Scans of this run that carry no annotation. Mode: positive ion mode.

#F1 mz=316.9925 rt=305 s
167.0346 (100%)
177.0553 (71%)
242.0555 (29%)
193.0521 (25%)
149.0561 (23%)
165.0926 (23%)
111.0853 (21%)
145.0319 (19%)
240.0809 (19%)
283.0542 (18%)
284.9868 (17%)
117.0345 (17%)
168.0424 (17%)
249.0287 (17%)
134.0399 (16%)
174.9968 (16%)
219.0590 (16%)
258.0571 (16%)
283.1988 (16%)
302.0752 (16%)
145.0588 (15%)
154.0611 (15%)
164.9919 (15%)
277.0431 (15%)
136.0468 (15%)
178.0563 (15%)
299.0973 (15%)
125.0250 (15%)

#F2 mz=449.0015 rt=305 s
165.0916 (100%)
374.1213 (74%)
247.0227 (40%)
304.0522 (38%)
221.0766 (31%)
322.0488 (28%)
170.0743 (26%)
297.1386 (26%)
400.0670 (26%)
153.0208 (25%)
151.0755 (25%)
281.0760 (24%)
231.0595 (23%)
402.0759 (23%)
164.0881 (23%)
247.9714 (22%)
341.0555 (22%)
396.1159 (22%)
117.9209 (22%)
431.1999 (21%)
131.0557 (21%)
177.0989 (21%)
194.1287 (21%)
395.0352 (21%)
413.0770 (21%)
405.0786 (20%)
282.0779 (20%)
348.1378 (20%)

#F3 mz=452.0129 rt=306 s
165.0922 (100%)
221.0855 (39%)
340.0662 (37%)
151.0756 (23%)
166.0934 (18%)
177.0828 (17%)
302.0368 (16%)
430.1806 (16%)
374.1267 (16%)
223.0981 (15%)
438.0713 (15%)
286.0324 (14%)
121.0710 (13%)
270.0873 (13%)
397.1064 (13%)
205.0763 (12%)
245.8289 (12%)
294.0655 (12%)
194.0171 (12%)
205.0506 (12%)
376.1211 (12%)
194.1003 (12%)
301.0622 (12%)
358.0711 (12%)
173.0878 (12%)
295.9832 (12%)
410.0967 (12%)
450.1786 (12%)

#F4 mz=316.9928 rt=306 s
167.0351 (100%)
177.0536 (57%)
117.0332 (19%)
168.0418 (17%)
150.0314 (15%)
159.0512 (14%)
120.8740 (13%)
149.0870 (12%)
167.0883 (12%)
201.0566 (12%)
219.0617 (12%)
229.0711 (12%)
145.0308 (11%)
139.0364 (11%)
163.0342 (11%)
111.0433 (11%)
125.0872 (11%)
138.0221 (11%)
305.0540 (10%)
145.0611 (10%)
149.0621 (10%)
164.0344 (10%)
235.0224 (10%)
134.0365 (9%)
137.0604 (9%)
161.1641 (9%)
193.0480 (9%)
285.0672 (9%)

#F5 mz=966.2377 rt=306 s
452.1664 (100%)
537.3934 (58%)
453.1722 (32%)
538.3956 (18%)
474.1507 (14%)
454.1685 (11%)
539.3995 (8%)
107.9641 (6%)
537.1505 (6%)
538.1545 (5%)
469.1575 (4%)
278.0973 (4%)
269.7244 (4%)
711.5920 (4%)
452.0215 (4%)
754.6880 (4%)
451.1757 (3%)
475.1400 (3%)
277.1754 (3%)
286.7397 (3%)
530.6255 (3%)
205.2074 (3%)
450.6981 (3%)
451.8227 (3%)
538.2679 (3%)
607.5981 (3%)
306.3724 (3%)
450.7404 (3%)

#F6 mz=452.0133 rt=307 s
165.0924 (100%)
166.0946 (55%)
190.0868 (47%)
340.0679 (42%)
147.0864 (41%)
252.0843 (39%)
142.1514 (38%)
151.0717 (36%)
334.0782 (36%)
119.0495 (34%)
296.0654 (34%)
430.1798 (34%)
116.0523 (34%)
153.0258 (34%)
162.0914 (34%)
194.1145 (34%)
249.0410 (34%)
134.0724 (33%)
167.0175 (33%)
323.0510 (32%)
341.0686 (32%)
431.1946 (32%)
202.1370 (32%)
326.0548 (32%)
284.0465 (31%)
291.0286 (31%)
301.0484 (31%)
432.0712 (31%)

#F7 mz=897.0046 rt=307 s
468.1357 (100%)
486.1436 (95%)
487.1420 (32%)
584.3454 (30%)
469.1440 (27%)
471.1329 (25%)
453.1182 (18%)
470.1315 (17%)
452.1702 (17%)
505.1700 (15%)
438.1074 (14%)
469.4938 (14%)
473.7339 (14%)
270.0415 (13%)
363.0324 (13%)
474.1568 (13%)
302.9022 (13%)
486.2060 (12%)
460.4130 (11%)
513.9062 (11%)
391.9711 (11%)
478.2193 (10%)
396.0957 (10%)
420.1001 (10%)
456.0759 (10%)
381.1829 (10%)
473.1016 (10%)
453.3851 (9%)

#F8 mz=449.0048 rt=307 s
165.0893 (100%)
374.1300 (61%)
304.0506 (52%)
162.0941 (46%)
235.0956 (41%)
231.0696 (32%)
194.1157 (30%)
430.1889 (29%)
101.8844 (28%)
132.0485 (28%)
249.0818 (28%)
134.0734 (28%)
373.2279 (28%)
167.0940 (27%)
195.1192 (27%)
375.1066 (27%)
153.0179 (27%)
156.0013 (26%)
210.0799 (26%)
182.9197 (25%)
396.3571 (25%)
209.0891 (25%)
340.0622 (25%)
380.0840 (24%)
431.1822 (24%)
322.0600 (24%)
347.1726 (24%)
286.0458 (23%)

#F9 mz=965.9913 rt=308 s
452.1650 (100%)
537.3914 (71%)
453.1682 (33%)
538.3981 (25%)
474.1495 (15%)
537.1371 (12%)
919.2845 (8%)
273.8619 (8%)
476.1587 (7%)
489.0783 (7%)
363.2372 (7%)
423.4231 (7%)
734.1945 (7%)
819.0110 (7%)
862.6429 (7%)
183.0920 (6%)
443.4265 (6%)
532.7503 (6%)
107.9631 (6%)
463.5358 (6%)
455.1795 (6%)
373.1895 (6%)
454.2057 (6%)
535.1647 (6%)
963.2289 (6%)
494.4540 (6%)
283.7447 (6%)
410.4636 (6%)

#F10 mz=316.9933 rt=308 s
167.0337 (100%)
177.0556 (62%)
168.0391 (41%)
301.1382 (32%)
117.0385 (31%)
247.0380 (31%)
288.1603 (31%)
228.0631 (30%)
118.0353 (27%)
145.0299 (27%)
134.0412 (24%)
121.9288 (23%)
221.9847 (23%)
169.0453 (22%)
193.0480 (14%)
149.0578 (13%)
272.0534 (8%)
284.3267 (3%)

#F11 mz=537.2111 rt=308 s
453.1744 (100%)
322.0507 (87%)
474.1587 (77%)
478.1281 (77%)
278.0244 (75%)
175.0784 (72%)
352.8959 (70%)
475.1557 (70%)
308.0645 (69%)
390.1136 (69%)
517.0877 (69%)
282.9843 (67%)
514.0960 (67%)
147.0237 (66%)
479.0903 (66%)
123.0213 (64%)
149.1308 (64%)
534.3600 (64%)
287.0230 (59%)
199.0870 (56%)
237.0987 (56%)
259.8921 (56%)
481.3015 (56%)
504.1267 (56%)
266.0533 (52%)
271.0434 (52%)
410.8429 (52%)
257.1497 (51%)

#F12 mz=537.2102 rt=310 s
198.0916 (100%)
342.9145 (84%)
232.9435 (81%)
172.0737 (76%)
221.0994 (76%)
453.1954 (74%)
164.9256 (67%)
282.1217 (67%)
342.8887 (67%)
322.0464 (62%)
144.0802 (59%)
407.0281 (57%)
475.1568 (57%)
314.6779 (55%)
452.1707 (55%)
255.1529 (53%)
534.3282 (53%)
368.9232 (50%)
234.0749 (43%)
236.0797 (43%)
486.1348 (36%)
372.8981 (33%)
432.1838 (21%)

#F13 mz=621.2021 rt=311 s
619.3937 (100%)
177.2236 (69%)
302.9098 (55%)
412.0790 (55%)
429.0162 (53%)
429.2924 (51%)
559.1354 (49%)
489.9645 (47%)
565.1519 (47%)
391.0348 (46%)
439.1796 (46%)
446.8750 (45%)
573.1572 (45%)
217.0930 (43%)
343.0140 (43%)
393.1550 (43%)
443.7628 (43%)
496.4797 (43%)
608.7529 (42%)
307.6844 (41%)
605.0952 (41%)
537.1199 (40%)
391.9011 (36%)
422.8386 (36%)
479.4092 (33%)
617.0009 (33%)
537.4013 (31%)
290.1035 (30%)

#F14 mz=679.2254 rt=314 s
641.8651 (100%)
365.1593 (98%)
407.8671 (96%)
400.2818 (92%)
537.4235 (92%)
367.0901 (88%)
193.2251 (86%)
488.3043 (84%)
453.1523 (82%)
606.0247 (82%)
573.0944 (80%)
256.9679 (76%)
516.8118 (75%)
276.9966 (69%)
431.1122 (67%)
432.2080 (67%)
434.1549 (67%)
446.8195 (67%)
522.7787 (65%)
323.1076 (59%)
511.2526 (59%)
346.8911 (57%)
589.0943 (57%)
598.7026 (57%)
247.9243 (55%)
436.7714 (55%)
408.0480 (53%)
551.0973 (53%)

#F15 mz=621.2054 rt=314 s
267.0086 (100%)
107.9672 (92%)
220.9334 (88%)
457.1777 (80%)
575.1736 (80%)
533.1044 (78%)
618.3997 (71%)
548.8010 (69%)
168.9445 (67%)
196.9389 (67%)
446.0248 (67%)
349.9820 (65%)
511.2069 (65%)
537.1282 (63%)
573.1475 (63%)
577.0940 (63%)
307.0000 (61%)
416.1689 (61%)
423.8371 (61%)
575.1306 (59%)
463.7461 (57%)
619.3915 (51%)
550.2706 (47%)
450.8463 (43%)
382.9220 (41%)
569.8923 (37%)
572.0181 (37%)
285.1076 (31%)

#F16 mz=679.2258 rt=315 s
580.1576 (100%)
581.4622 (98%)
416.7657 (85%)
390.2825 (84%)
447.2779 (84%)
517.7394 (84%)
259.1161 (79%)
621.1790 (79%)
480.0010 (75%)
464.7707 (74%)
565.1273 (69%)
631.6044 (69%)
417.2209 (67%)
385.1996 (66%)
259.0360 (62%)
270.8827 (62%)
660.4982 (62%)
396.8803 (61%)
513.4326 (61%)
184.0789 (59%)
230.9179 (59%)
390.9237 (59%)
441.8185 (59%)
490.5671 (59%)
591.1342 (59%)
676.6620 (59%)
107.9692 (56%)
672.3304 (56%)

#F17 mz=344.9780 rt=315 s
315.0467 (100%)
330.0710 (62%)
287.0494 (59%)
331.0779 (40%)
259.0617 (32%)
260.0747 (27%)
194.9080 (26%)
251.1908 (26%)
302.0748 (25%)
331.2250 (25%)
144.0584 (24%)
204.0742 (24%)
157.8112 (23%)
195.1303 (23%)
213.0500 (22%)
233.0688 (22%)
244.0441 (20%)
231.0641 (20%)
141.9402 (18%)
313.0623 (18%)
214.0622 (18%)
230.1628 (18%)
329.0661 (17%)
288.0602 (17%)
300.0202 (16%)
301.0725 (15%)
343.1718 (9%)
316.0556 (7%)

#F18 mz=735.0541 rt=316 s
336.1353 (100%)
337.1420 (57%)
368.1588 (49%)
191.1200 (33%)
217.0891 (29%)
235.1085 (28%)
146.0219 (28%)
179.0507 (27%)
392.8069 (26%)
421.9295 (25%)
367.4521 (24%)
158.0613 (24%)
565.1319 (23%)
626.0795 (23%)
190.1092 (22%)
336.9896 (22%)
368.0570 (21%)
564.0156 (21%)
566.1145 (21%)
283.9593 (20%)
458.1822 (20%)
472.7380 (20%)
218.1026 (20%)
140.0261 (19%)
370.1812 (19%)
264.9667 (19%)
538.4063 (19%)
416.8876 (18%)

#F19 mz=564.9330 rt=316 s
563.3840 (100%)
436.9728 (73%)
563.3305 (50%)
347.1652 (39%)
448.0233 (39%)
275.0918 (37%)
135.9883 (34%)
184.8169 (34%)
312.8792 (34%)
337.8356 (32%)
395.4779 (32%)
171.1426 (30%)
437.9737 (28%)
350.8126 (27%)
423.1896 (27%)
309.0327 (26%)
365.8401 (23%)
440.9446 (23%)
462.1913 (22%)
514.9761 (21%)
431.0995 (21%)
421.1776 (19%)
425.2228 (18%)
280.3021 (18%)
163.0519 (11%)
558.4191 (10%)
465.2599 (9%)
266.8589 (4%)

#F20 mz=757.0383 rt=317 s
390.1459 (100%)
536.8597 (50%)
194.0085 (48%)
129.9935 (47%)
220.9359 (44%)
613.3310 (43%)
242.9289 (42%)
409.0006 (42%)
391.1398 (39%)
114.1028 (38%)
516.2092 (36%)
537.3978 (35%)
213.0875 (34%)
279.1733 (34%)
309.1338 (34%)
213.1108 (33%)
274.8439 (33%)
387.1899 (31%)
392.1408 (30%)
239.0883 (29%)
346.0013 (28%)
288.9341 (27%)
605.0978 (27%)
223.1156 (26%)
362.3875 (26%)
715.0781 (26%)
565.0978 (22%)
565.1452 (21%)

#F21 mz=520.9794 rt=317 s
309.0416 (100%)
347.0980 (58%)
409.3871 (58%)
182.0671 (55%)
147.0138 (54%)
153.9817 (51%)
283.0609 (51%)
310.0303 (50%)
519.3612 (47%)
278.0305 (46%)
313.2028 (43%)
189.0616 (41%)
262.1135 (40%)
281.0486 (40%)
388.2715 (38%)
421.1771 (38%)
338.8932 (37%)
134.1009 (36%)
402.2145 (36%)
142.9210 (35%)
133.0635 (32%)
357.0312 (32%)
367.8104 (32%)
167.1536 (30%)
354.8459 (29%)
136.0091 (28%)
316.0092 (26%)
374.2432 (26%)

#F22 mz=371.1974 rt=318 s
268.2632 (100%)
269.2665 (26%)
154.1029 (25%)
172.0785 (24%)
107.9713 (23%)
189.1056 (23%)
110.1028 (22%)
217.0951 (21%)
268.3010 (21%)
260.9968 (19%)
156.8874 (18%)
338.2197 (16%)
270.2770 (16%)
178.9149 (15%)
267.7992 (15%)
177.1330 (14%)
211.0994 (14%)
172.8810 (12%)
280.2954 (11%)
257.1304 (10%)
338.1429 (7%)
268.8816 (6%)
268.9796 (6%)
181.1500 (5%)
264.1153 (4%)

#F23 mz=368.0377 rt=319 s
268.2614 (100%)
336.1402 (56%)
145.0490 (53%)
147.0623 (49%)
146.0647 (48%)
222.9226 (47%)
254.9139 (47%)
146.0238 (46%)
134.0573 (44%)
277.1753 (42%)
161.9812 (39%)
190.1004 (39%)
221.0101 (35%)
174.0947 (33%)
261.1383 (33%)
124.8825 (31%)
233.1344 (27%)
176.9106 (26%)
232.9217 (25%)
202.8846 (21%)
105.0607 (19%)
324.3320 (16%)
218.0818 (5%)

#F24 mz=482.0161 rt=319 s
160.0870 (100%)
289.1171 (41%)
366.0075 (40%)
201.1562 (37%)
322.9960 (37%)
161.0883 (36%)
285.0469 (36%)
290.1129 (36%)
229.1012 (34%)
110.0346 (32%)
256.8751 (32%)
322.0457 (31%)
435.2126 (31%)
241.1116 (30%)
351.1704 (27%)
479.3601 (26%)
264.7367 (19%)
139.0997 (19%)
124.1141 (16%)
265.3199 (16%)
408.3010 (14%)
170.9291 (10%)
265.2130 (9%)
329.7921 (4%)
381.2099 (4%)

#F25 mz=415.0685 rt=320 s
119.0853 (100%)
135.0814 (34%)
229.8854 (18%)
105.0017 (17%)
107.0881 (17%)
151.0751 (17%)
413.2792 (16%)
255.0287 (15%)
299.8826 (15%)
136.0836 (14%)
350.0827 (13%)
120.0898 (13%)
119.9176 (12%)
136.0395 (11%)
308.1380 (11%)
295.2000 (10%)
119.1299 (8%)
224.9541 (6%)
375.2689 (5%)
299.1971 (5%)
259.2029 (2%)

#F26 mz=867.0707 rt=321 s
453.1676 (100%)
454.1685 (25%)
455.1689 (16%)
437.2012 (5%)
456.1683 (4%)
457.1772 (3%)
230.9847 (3%)
371.2153 (3%)
644.7012 (3%)
435.3578 (3%)
399.9589 (2%)
454.0717 (2%)
166.9814 (2%)
385.8754 (2%)
454.3983 (2%)
455.1155 (2%)
347.1910 (2%)
401.3771 (2%)
252.2169 (2%)
352.9479 (2%)
379.9363 (2%)
438.3112 (2%)
257.3186 (2%)
623.1346 (2%)
390.9707 (2%)
540.7639 (2%)
735.4134 (2%)
623.0352 (2%)

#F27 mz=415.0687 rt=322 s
119.0854 (100%)
107.0845 (16%)
120.0895 (11%)
117.0715 (9%)
135.0792 (7%)
133.0649 (5%)
247.9113 (5%)
103.0548 (4%)
111.0399 (4%)
104.0658 (4%)
115.0522 (4%)
121.0950 (4%)
216.9926 (3%)
273.1145 (3%)
193.8922 (3%)
106.0729 (3%)
129.0558 (3%)
391.2540 (3%)
118.0720 (3%)
108.0333 (3%)
202.8902 (3%)
136.0880 (3%)
229.1161 (3%)
370.1502 (3%)
106.0401 (3%)
247.0128 (3%)
310.9176 (2%)
120.8992 (2%)

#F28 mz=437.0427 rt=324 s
229.0351 (100%)
183.0544 (85%)
193.0428 (81%)
154.9417 (80%)
196.8859 (80%)
328.7595 (78%)
136.8276 (76%)
434.7772 (75%)
384.6727 (73%)
216.9841 (71%)
226.1287 (69%)
327.2780 (68%)
254.0030 (66%)
321.1108 (66%)
303.1137 (63%)
334.8974 (63%)
153.0449 (61%)
363.3246 (61%)
298.0724 (59%)
376.2101 (59%)
228.9779 (58%)
296.0793 (51%)
337.0973 (49%)
318.0155 (46%)
220.9511 (42%)
375.6891 (41%)
403.7176 (39%)
294.9879 (24%)

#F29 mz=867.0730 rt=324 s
453.1668 (100%)
537.3958 (19%)
455.1728 (18%)
454.1704 (18%)
437.1924 (13%)
200.0880 (12%)
352.9334 (12%)
256.1868 (11%)
253.7873 (10%)
235.2025 (9%)
270.9811 (8%)
649.7196 (8%)
320.8826 (8%)
456.1853 (8%)
566.1166 (8%)
747.7661 (8%)
352.2271 (7%)
453.2583 (7%)
326.8857 (7%)
579.2236 (7%)
678.3772 (7%)
433.1892 (7%)
413.2751 (7%)
455.1392 (7%)
560.7452 (7%)
247.8522 (7%)
531.8781 (7%)
551.7562 (7%)

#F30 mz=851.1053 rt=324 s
437.1908 (100%)
439.2033 (25%)
438.1846 (20%)
107.9672 (9%)
656.8260 (9%)
807.9850 (8%)
156.9474 (8%)
311.3183 (7%)
617.1136 (7%)
639.1048 (7%)
403.3418 (7%)
659.3687 (7%)
102.9964 (7%)
316.9517 (6%)
655.1286 (6%)
522.8560 (6%)
301.7085 (6%)
438.7744 (6%)
492.0939 (6%)
565.7331 (6%)
365.0338 (5%)
453.1693 (5%)
463.7932 (5%)
355.1428 (4%)
438.2868 (4%)
849.2163 (4%)
477.1973 (4%)
673.7457 (4%)

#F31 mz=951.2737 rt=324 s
437.1913 (100%)
438.1930 (20%)
537.3975 (15%)
439.2011 (12%)
293.9291 (8%)
232.0904 (8%)
275.1217 (8%)
667.8230 (8%)
158.9585 (7%)
324.0241 (7%)
628.8069 (7%)
261.0807 (7%)
476.2456 (6%)
675.2447 (6%)
436.3473 (6%)
226.8686 (6%)
264.1414 (6%)
291.9092 (6%)
323.9309 (6%)
710.7326 (6%)
107.9652 (6%)
246.0694 (6%)
362.9264 (5%)
319.0385 (5%)
446.1299 (5%)
298.2476 (5%)
314.3139 (5%)
563.2222 (5%)

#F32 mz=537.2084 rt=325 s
253.2010 (100%)
277.0628 (92%)
311.1146 (89%)
322.0351 (84%)
355.1502 (73%)
336.0659 (71%)
367.6774 (67%)
456.9776 (67%)
301.0865 (63%)
283.0513 (62%)
401.2101 (62%)
282.0276 (60%)
475.1559 (60%)
273.0490 (59%)
295.0562 (57%)
309.0363 (57%)
339.2786 (57%)
379.1496 (57%)
517.2053 (57%)
169.0712 (56%)
244.9342 (56%)
279.2203 (54%)
106.0812 (52%)
195.0720 (52%)
304.0672 (52%)
369.0870 (52%)
532.9342 (52%)
193.0508 (51%)

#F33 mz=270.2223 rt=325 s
158.1922 (100%)
150.9347 (75%)
174.9915 (64%)
153.0867 (55%)
151.1231 (49%)
259.1098 (42%)
98.9765 (41%)
159.0940 (40%)
156.1704 (34%)

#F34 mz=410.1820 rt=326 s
257.1624 (100%)
341.3603 (83%)
337.8650 (76%)
157.0421 (73%)
107.9714 (71%)
153.1483 (71%)
408.2972 (62%)
171.0880 (59%)
254.9141 (57%)
382.8752 (54%)
183.0678 (52%)
265.2034 (51%)
111.0936 (48%)
129.8894 (16%)
235.0224 (8%)

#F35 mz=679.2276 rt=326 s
677.4396 (100%)
435.8484 (70%)
322.0316 (59%)
438.2116 (56%)
128.9610 (53%)
455.1584 (53%)
527.8373 (53%)
454.1654 (52%)
591.1005 (51%)
175.9617 (48%)
187.0777 (48%)
198.0913 (47%)
517.1148 (44%)
395.4108 (42%)
500.5002 (42%)
504.7525 (42%)
574.2574 (42%)
244.0846 (40%)
374.8640 (40%)
218.9174 (38%)
508.8522 (38%)
539.3814 (38%)
443.0705 (35%)
482.1533 (35%)
639.9452 (35%)
385.1646 (31%)
619.9695 (31%)
673.8592 (31%)

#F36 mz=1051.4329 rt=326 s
537.3888 (100%)
538.3932 (61%)
371.7146 (26%)
191.0017 (23%)
443.8416 (23%)
554.9725 (23%)
278.2036 (22%)
321.2071 (22%)
617.1777 (20%)
747.8094 (20%)
388.1702 (19%)
534.0789 (19%)
511.8016 (18%)
540.4067 (18%)
610.1667 (17%)
723.9039 (17%)
801.6017 (17%)
470.2921 (17%)
809.6346 (17%)
1048.1714 (17%)
438.2075 (16%)
539.3722 (16%)
539.4877 (16%)
817.2636 (16%)
833.0828 (15%)
129.0537 (15%)
539.4071 (15%)
712.0649 (15%)

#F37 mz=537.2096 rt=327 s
167.0741 (100%)
412.8825 (96%)
291.0698 (93%)
135.0801 (86%)
181.0671 (79%)
223.1130 (74%)
309.0468 (72%)
353.0903 (70%)
336.0633 (68%)
288.1739 (65%)
365.1173 (63%)
482.1620 (63%)
263.0398 (60%)
481.1660 (58%)
329.9080 (56%)
449.1953 (56%)
155.0680 (54%)
195.0775 (54%)
282.2716 (54%)
392.8386 (53%)
389.8542 (51%)
393.8254 (51%)
300.8896 (46%)
433.2056 (46%)
249.9338 (42%)
326.0297 (37%)
221.8543 (23%)
216.2371 (16%)

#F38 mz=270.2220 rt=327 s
158.1851 (100%)
268.1056 (69%)
180.9172 (66%)
220.9067 (65%)
160.9621 (61%)
111.0852 (51%)
156.9748 (49%)
254.2408 (46%)
140.9839 (34%)

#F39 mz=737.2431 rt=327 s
599.2625 (100%)
149.9729 (98%)
567.1255 (95%)
720.9242 (91%)
182.8686 (78%)
220.9333 (76%)
537.8478 (76%)
321.2106 (69%)
319.8316 (67%)
337.0204 (67%)
423.6525 (67%)
537.3771 (64%)
158.9634 (62%)
288.9075 (62%)
472.8204 (62%)
681.9532 (62%)
471.1989 (60%)
486.8407 (56%)
225.9611 (55%)
558.8426 (55%)
655.7856 (55%)
666.3834 (55%)
484.0386 (49%)
516.8297 (49%)
252.8654 (47%)
327.9191 (47%)
445.8439 (47%)
241.9252 (45%)

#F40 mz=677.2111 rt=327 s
670.3711 (100%)
482.7871 (85%)
623.8010 (81%)
385.0161 (73%)
610.1470 (68%)
213.1082 (65%)
539.2612 (65%)
565.1602 (63%)
335.8887 (61%)
534.7643 (56%)
543.3221 (55%)
551.8075 (55%)
582.6965 (55%)
452.1656 (52%)
324.8341 (48%)
303.1170 (47%)
504.0239 (39%)
397.8723 (34%)
344.8478 (32%)
372.9204 (32%)
621.0948 (31%)
194.0476 (21%)
440.4852 (8%)

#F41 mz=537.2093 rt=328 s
155.0729 (100%)
164.0828 (93%)
277.2684 (91%)
121.0250 (87%)
293.0697 (85%)
293.1787 (85%)
509.1663 (83%)
181.0682 (80%)
306.1774 (80%)
156.0087 (72%)
336.0564 (72%)
240.8680 (69%)
294.0245 (69%)
308.2215 (69%)
337.0641 (69%)
361.9827 (69%)
531.0427 (69%)
312.9567 (67%)
491.2727 (65%)
264.9408 (59%)
259.0328 (57%)
125.1028 (56%)
297.3682 (56%)
341.1764 (56%)
422.8581 (56%)
406.9670 (54%)
384.1768 (44%)
531.7769 (43%)

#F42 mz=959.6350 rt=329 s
365.1172 (100%)
107.9653 (86%)
158.9684 (66%)
579.1322 (63%)
648.9585 (53%)
311.1425 (51%)
565.1412 (50%)
135.0020 (49%)
334.8499 (47%)
123.9391 (46%)
253.1915 (45%)
462.1143 (44%)
782.9413 (44%)
198.8370 (44%)
226.9560 (43%)
386.0438 (43%)
526.1694 (43%)
683.8203 (43%)
156.9498 (42%)
186.9225 (42%)
344.7922 (42%)
366.1752 (42%)
288.9245 (41%)
437.1830 (41%)
520.0379 (41%)
538.4109 (41%)
939.2224 (41%)
133.9859 (40%)

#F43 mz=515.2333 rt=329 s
143.0146 (100%)
144.0274 (53%)
128.0608 (45%)
276.0334 (45%)
277.0262 (42%)
119.0864 (40%)
133.0315 (38%)
215.8714 (38%)
140.1038 (37%)
369.3125 (36%)
377.0828 (36%)
225.0106 (35%)
424.1442 (35%)
142.9926 (34%)
171.0749 (34%)
208.9564 (34%)
290.2113 (34%)
497.3393 (34%)
212.0461 (32%)
283.0478 (32%)
265.1644 (29%)
144.0966 (27%)
334.0454 (26%)
365.1058 (26%)
374.1551 (26%)
370.1000 (15%)
376.6848 (12%)
383.0308 (8%)

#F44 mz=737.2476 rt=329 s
269.0808 (100%)
381.1790 (96%)
533.1500 (94%)
613.0065 (94%)
417.1396 (91%)
682.8214 (91%)
732.6853 (89%)
698.3810 (87%)
733.1379 (87%)
450.7699 (85%)
494.3699 (85%)
735.0036 (85%)
529.0312 (81%)
385.1644 (79%)
336.1221 (77%)
529.7868 (77%)
352.8210 (74%)
436.1183 (74%)
537.3817 (74%)
569.2365 (74%)
647.0687 (74%)
674.0759 (74%)
730.8295 (74%)
483.8765 (72%)
412.8298 (68%)
438.1906 (64%)
527.1560 (64%)
607.3675 (64%)

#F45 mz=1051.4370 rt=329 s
537.3959 (100%)
538.3986 (37%)
539.3907 (25%)
701.8831 (16%)
396.2383 (12%)
288.9311 (12%)
328.9651 (12%)
509.1034 (11%)
921.6473 (11%)
438.1906 (10%)
437.2038 (10%)
226.9464 (10%)
797.6786 (10%)
584.9469 (9%)
473.2878 (9%)
768.4022 (9%)
257.9928 (9%)
719.6848 (8%)
197.0785 (8%)
387.1669 (8%)
704.7967 (8%)
492.0273 (7%)
243.9384 (7%)
653.9061 (7%)
340.8162 (6%)
402.2151 (6%)
890.2762 (6%)
923.0436 (6%)

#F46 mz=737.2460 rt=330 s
365.1668 (100%)
718.5377 (91%)
421.0717 (90%)
135.0824 (86%)
313.1998 (86%)
542.8909 (83%)
312.0245 (79%)
658.7197 (79%)
213.1082 (74%)
341.9122 (74%)
359.1749 (74%)
303.1206 (71%)
600.7105 (69%)
430.2985 (64%)
386.0518 (60%)
467.2155 (60%)
471.7824 (60%)
565.5816 (60%)
276.1228 (59%)
332.2039 (59%)
360.8327 (57%)
462.0461 (57%)
490.8937 (57%)
538.4066 (57%)
565.1320 (57%)
667.5504 (57%)
222.1420 (53%)
272.9504 (52%)

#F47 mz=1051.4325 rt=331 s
537.3978 (100%)
538.3930 (31%)
539.4097 (24%)
343.2199 (13%)
537.4618 (13%)
298.0826 (12%)
243.9385 (12%)
540.3978 (12%)
437.1791 (11%)
543.1460 (11%)
710.8705 (11%)
455.8296 (10%)
226.9585 (9%)
673.0071 (9%)
834.3818 (9%)
389.8111 (9%)
393.1622 (9%)
494.4985 (9%)
565.6952 (9%)
244.7412 (9%)
455.9146 (9%)
435.2005 (8%)
541.7236 (8%)
748.6860 (8%)
369.2056 (8%)
593.6534 (8%)
833.6461 (8%)
344.2235 (8%)

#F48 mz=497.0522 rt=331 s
441.1539 (100%)
313.0341 (77%)
325.0704 (67%)
327.0604 (56%)
385.0910 (55%)
285.0418 (52%)
314.0427 (37%)
442.1609 (33%)
339.0885 (30%)
305.1684 (27%)
286.0527 (26%)
382.1456 (26%)
388.0997 (23%)
369.0901 (23%)
371.1125 (23%)
443.1470 (23%)
279.0707 (21%)
281.0525 (21%)
102.8611 (20%)
267.8483 (20%)
328.1030 (19%)
349.2638 (19%)
381.1045 (19%)
424.1321 (19%)
158.9534 (19%)
189.0483 (19%)
297.0352 (19%)
387.0927 (19%)

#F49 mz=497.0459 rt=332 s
313.0336 (100%)
325.0730 (88%)
385.0901 (82%)
285.0411 (71%)
441.1528 (54%)
369.0982 (50%)
339.0853 (44%)
442.1537 (42%)
314.0430 (37%)
367.0830 (29%)
326.0789 (27%)
386.0954 (24%)
381.1308 (24%)
395.1381 (23%)
391.0737 (23%)
421.1268 (23%)
312.1900 (22%)
339.6859 (22%)
239.7387 (22%)
383.1371 (22%)
238.1267 (21%)
316.9837 (21%)
366.0119 (21%)
110.9784 (20%)
299.0511 (20%)
371.3390 (20%)
101.0065 (19%)
270.0647 (19%)

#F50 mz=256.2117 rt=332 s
169.0662 (100%)
162.9683 (94%)
165.9212 (84%)
226.1528 (78%)
209.0142 (69%)
168.9161 (67%)
123.1141 (63%)
216.9344 (49%)
195.1055 (39%)

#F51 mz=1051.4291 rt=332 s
537.3938 (100%)
538.3937 (44%)
539.3919 (31%)
800.1717 (22%)
226.9496 (21%)
539.4789 (21%)
244.1128 (19%)
197.0815 (19%)
437.1877 (19%)
537.2208 (18%)
540.4058 (18%)
129.9847 (17%)
533.8264 (17%)
872.5982 (17%)
146.9973 (16%)
447.2785 (16%)
600.7695 (16%)
129.0470 (15%)
762.3848 (15%)
464.2393 (15%)
351.9322 (14%)
408.6555 (14%)
582.0726 (14%)
741.0656 (14%)
557.7615 (13%)
763.8527 (13%)
590.6075 (13%)
873.8333 (12%)

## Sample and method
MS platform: maXis
Method: Bruker maXis qTOF, positive ESI, C18 reversed phase LC-MS/MS
Run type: standard
Material: natural product library compound MLS001146603
Project: NIH Natural Products Library
Repository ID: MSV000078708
